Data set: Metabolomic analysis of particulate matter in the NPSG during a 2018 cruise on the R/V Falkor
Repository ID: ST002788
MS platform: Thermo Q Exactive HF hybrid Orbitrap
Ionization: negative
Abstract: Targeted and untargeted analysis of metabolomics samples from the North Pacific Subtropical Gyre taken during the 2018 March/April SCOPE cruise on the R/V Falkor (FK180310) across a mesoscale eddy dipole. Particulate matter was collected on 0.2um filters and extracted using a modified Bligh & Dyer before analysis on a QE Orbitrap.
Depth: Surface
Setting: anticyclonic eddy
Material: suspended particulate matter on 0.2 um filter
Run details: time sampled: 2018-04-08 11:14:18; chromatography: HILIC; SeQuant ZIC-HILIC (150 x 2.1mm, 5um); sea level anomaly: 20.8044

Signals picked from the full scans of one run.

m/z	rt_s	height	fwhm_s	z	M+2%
137.940	1029	1.2e5	5	-	-
346.872	1029	1.1e5	5	-	-
128.034	1029	9.9e4	6	-	-
227.343	1030	1.8e5	9	-	-
143.070	1030	1.2e5	32	-	-
61.009	1031	1.7e5	18	-	-
171.138	1031	9.9e4	19	-	-
210.078	1031	8.8e4	9	-	-
198.956	1033	1.0e5	4	-	-
121.028	1033	1.4e5	17	-	-
227.339	1033	1.2e5	12	-	-
95.979	1033	1.2e5	43	-	-
61.017	1034	5.7e5	5	-	-
98.966	1034	1.8e5	52	-	-
272.924	1034	1.1e5	9	-	-
256.947	1034	1.1e5	13	-	-
155.071	1034	9.9e4	8	-	-
61.027	1035	2.3e5	15	-	-
227.344	1038	1.7e5	18	-	-
142.040	1038	6.9e4	6	-	-
82.029	1039	6.1e5	5	-	-
146.071	1039	2.3e5	14	-	-
166.062	1039	1.8e5	18	-	-
216.089	1039	1.8e5	15	-	-
113.035	1039	1.7e5	9	-	-
203.093	1039	1.2e5	7	-	-
94.004	1039	7.6e4	6	-	-
65.013	1040	6.1e5	8	-	-
66.009	1040	3.8e5	7	-	-
95.024	1040	3.6e5	5	-	-
110.035	1040	3.2e5	5	-	-
60.979	1041	1.5e5	11	-	-
127.039	1043	1.4e5	6	-	-
166.054	1043	1.1e5	14	-	-
116.933	1043	1.1e5	26	-	-
249.970	1043	1.1e5	5	-	-
129.018	1043	9.4e4	16	-	-
90.009	1045	3.5e5	6	-	-
186.078	1045	3.0e5	6	-	-
201.078	1045	1.9e5	10	-	-
174.067	1045	1.8e5	9	-	-
100.039	1045	1.3e5	15	-	-
119.060	1045	1.2e5	18	-	-
61.010	1045	1.1e5	10	-	-
135.067	1045	1.0e5	8	-	-
127.050	1045	9.9e4	16	-	-
191.093	1045	8.8e4	8	-	-
120.056	1046	6.6e5	7	-	-
134.035	1046	6.2e5	6	-	-
118.040	1046	6.0e5	7	-	-
107.024	1046	5.0e5	6	-	-
159.067	1046	4.6e5	6	-	-
175.062	1046	4.4e5	6	-	-
133.051	1046	4.0e5	6	-	-
144.056	1046	3.4e5	6	-	-
93.008	1046	3.2e5	6	-	-
138.066	1046	3.2e5	6	-	-
160.051	1046	2.7e5	12	-	-
133.040	1046	2.1e5	14	-	-
89.013	1046	1.9e5	25	-	-
150.030	1046	1.8e5	9	-	-
191.057	1046	1.7e5	14	-	-
183.067	1046	1.5e5	15	-	-
134.071	1046	1.5e5	19	-	-
156.056	1046	1.4e5	8	-	-
210.078	1046	1.1e5	9	-	-
187.097	1046	9.6e4	6	-	-
139.050	1047	1.3e5	14	-	-
346.872	1047	1.2e5	9	-	-
208.949	1047	8.9e4	17	-	-
84.008	1048	1.1e5	7	-	-
61.001	1049	5.6e5	5	-	-
61.009	1049	2.0e5	28	-	-
277.130	1049	1.6e5	31	-	-
134.960	1051	1.0e5	38	-	-
339.905	1052	1.6e5	23	-	-
117.018	1052	9.8e4	28	-	-
96.008	1053	2.3e5	12	-	-
67.029	1053	2.1e5	20	-	-
190.073	1053	2.0e5	38	-	-
94.963	1054	1.3e5	52	-	-
89.023	1054	1.2e5	50	-	-
225.089	1054	1.0e5	9	-	-
157.015	1054	9.7e4	9	-	-
136.939	1055	1.2e5	14	-	-
169.051	1055	1.1e5	6	-	-
110.043	1056	1.4e5	19	-	-
176.082	1056	1.2e5	6	-	-
184.062	1056	1.2e5	7	-	-
203.093	1056	1.1e5	25	-	-
127.039	1057	1.2e5	45	-	-
174.940	1057	1.0e5	14	-	-
119.024	1058	2.3e5	16	-	-
161.046	1058	1.9e5	7	-	-
188.057	1058	1.1e5	7	-	-
210.078	1058	9.8e4	6	-	-
156.056	1058	9.2e4	13	-	-
105.045	1059	6.3e5	18	-	-
163.062	1059	5.8e5	18	-	-
150.066	1059	5.6e5	18	-	-
157.051	1059	4.3e5	29	-	-
121.040	1059	4.0e5	6	-	-
162.067	1059	3.6e5	24	-	-
186.078	1059	3.5e5	17	-	-
97.040	1059	3.3e5	22	-	-
138.066	1059	3.1e5	20	-	-
177.077	1059	2.5e5	42	-	-
202.073	1059	2.4e5	10	-	-
166.061	1059	2.1e5	17	-	-
164.046	1059	2.0e5	17	-	-
138.030	1059	1.9e5	16	-	-
135.055	1059	1.9e5	22	-	-
191.057	1059	1.6e5	21	-	-
110.024	1059	1.0e5	21	-	-
272.925	1059	9.6e4	14	-	-
203.057	1059	7.6e4	8	-	-
61.017	1060	5.3e5	7	-	-
60.974	1060	2.3e5	49	-	-
121.028	1060	1.9e5	10	-	-
96.911	1060	1.8e5	24	-	-
120.019	1060	1.3e5	27	-	-
249.970	1060	1.3e5	17	-	-
108.056	1060	1.3e5	18	-	-
127.050	1060	1.1e5	15	-	-
123.019	1062	1.8e5	36	-	-
76.987	1062	1.5e5	16	-	-
200.057	1062	8.8e4	13	-	-
112.039	1062	8.2e4	9	-	-
80.916	1063	2.3e5	67	-	-
171.067	1064	5.0e5	11	-	-
227.344	1064	1.7e5	47	-	-
216.089	1064	1.6e5	19	-	-
184.062	1064	1.6e5	10	-	-
101.023	1064	1.6e5	30	-	-
142.040	1064	1.2e5	18	-	-
228.089	1064	1.2e5	9	-	-
158.035	1064	1.2e5	8	-	-
60.967	1065	5.5e5	15	-	-
61.017	1065	5.1e5	6	-	-
172.062	1065	2.2e5	15	-	-
116.933	1065	1.5e5	12	-	-
231.088	1065	7.5e4	12	-	-
113.035	1066	2.1e5	19	-	-
84.008	1066	1.5e5	16	-	-
206.952	1066	2.9e5	142	-	-
61.002	1067	4.8e5	6	-	-
61.009	1067	1.6e5	23	-	-
158.007	1067	9.0e4	8	-	-
78.918	1068	2.0e5	44	-	-
84.019	1068	1.0e5	8	-	-
164.082	1068	8.9e4	7	-	-
85.028	1069	1.3e5	86	-	-
64.000	1069	1.1e5	8	-	-
156.056	1069	1.0e5	5	-	-
219.087	1069	9.2e4	11	-	-
243.124	1070	8.9e4	7	-	-
134.960	1070	7.4e4	12	-	-
110.035	1071	4.5e5	16	-	-
124.051	1071	3.8e5	17	-	-
111.055	1071	3.0e5	16	-	-
134.071	1071	1.8e5	16	-	-
107.024	1072	5.9e5	5	-	-
249.970	1072	1.6e5	67	-	-
179.057	1072	1.1e5	9	-	-
61.036	1073	2.1e5	108	-	-
136.939	1073	1.1e5	26	-	-
61.027	1074	2.4e5	32	-	-
116.933	1074	1.2e5	27	-	-
339.905	1074	1.2e5	15	-	-
125.899	1074	7.1e4	17	-	-
60.870	1075	5.7e5	12	-	-
157.015	1075	1.2e5	11	-	-
137.940	1076	1.2e5	52	-	-
272.924	1077	1.1e5	11	-	-
98.024	1077	3.2e5	28	-	-
110.043	1077	1.3e5	17	-	-
151.050	1077	1.3e5	31	-	-
138.030	1077	1.1e5	4	-	-
105.045	1078	6.2e5	5	-	-
134.035	1078	5.6e5	5	-	-
65.997	1078	5.5e5	6	-	-
107.024	1078	5.1e5	5	-	-
95.024	1078	4.7e5	6	-	-
133.051	1078	4.2e5	5	-	-
110.035	1078	3.7e5	6	-	-
93.008	1078	3.5e5	5	-	-
125.035	1078	3.3e5	6	-	-
149.046	1078	3.1e5	5	-	-
90.009	1078	2.9e5	12	-	-
84.008	1078	1.2e5	4	-	-
117.019	1078	1.2e5	24	-	-
113.035	1079	1.5e5	6	-	-
61.017	1080	4.7e5	19	-	-
60.974	1080	1.4e5	13	-	-
143.070	1080	8.5e4	18	-	-
60.967	1081	3.8e5	6	-	-
61.009	1081	1.6e5	19	-	-
105.959	1082	9.8e4	26	-	-
116.024	1083	3.0e5	6	-	-
174.067	1083	2.1e5	16	-	-
